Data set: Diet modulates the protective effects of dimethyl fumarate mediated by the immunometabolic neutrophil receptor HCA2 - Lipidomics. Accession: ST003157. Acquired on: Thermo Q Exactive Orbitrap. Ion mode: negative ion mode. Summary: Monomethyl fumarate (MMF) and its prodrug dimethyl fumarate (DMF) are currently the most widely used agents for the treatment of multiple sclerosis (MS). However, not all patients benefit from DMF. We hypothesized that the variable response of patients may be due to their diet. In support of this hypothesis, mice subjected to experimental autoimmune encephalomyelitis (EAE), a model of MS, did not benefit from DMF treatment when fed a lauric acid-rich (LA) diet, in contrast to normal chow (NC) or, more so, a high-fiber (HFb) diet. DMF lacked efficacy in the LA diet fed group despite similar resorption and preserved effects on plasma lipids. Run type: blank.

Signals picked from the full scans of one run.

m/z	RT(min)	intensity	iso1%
757.419	13.36	3.0e4	41
986.802	13.36	2.3e4	-
622.524	13.40	6.0e4	42
767.448	13.40	4.9e4	33
632.553	13.40	4.2e4	42
777.476	13.40	3.1e4	50
715.476	13.40	1.8e4	57
635.509	13.42	2.4e4	42
902.845	13.49	1.8e4	-
529.465	13.58	4.3e4	39
525.434	13.60	1.7e4	42
599.532	13.70	5.4e4	39
626.551	13.73	7.3e4	48
677.549	13.75	2.0e4	43
498.787	13.96	2.6e4	-
512.803	13.96	2.3e4	-
695.552	14.01	2.4e4	48
498.787	14.19	4.6e4	-
512.803	14.19	4.5e4	-
352.855	14.19	2.5e4	-
526.818	14.19	1.8e4	-
918.811	14.44	7.4e4	33
710.364	14.44	4.9e4	-
680.859	14.44	4.4e4	-
694.865	14.44	4.1e4	-
840.794	14.44	4.0e4	-
800.862	14.44	3.9e4	-
802.818	14.44	3.5e4	-
980.780	14.44	3.4e4	-
776.819	14.44	3.3e4	-
730.859	14.44	3.2e4	-
1122.770	14.44	3.0e4	-
409.312	14.44	2.9e4	39
877.842	14.44	2.8e4	48
297.154	14.44	2.6e4	-
790.836	14.44	2.5e4	-
905.067	14.44	2.4e4	-
730.826	14.44	2.2e4	-
1042.803	14.44	2.2e4	-
774.862	14.44	2.2e4	-
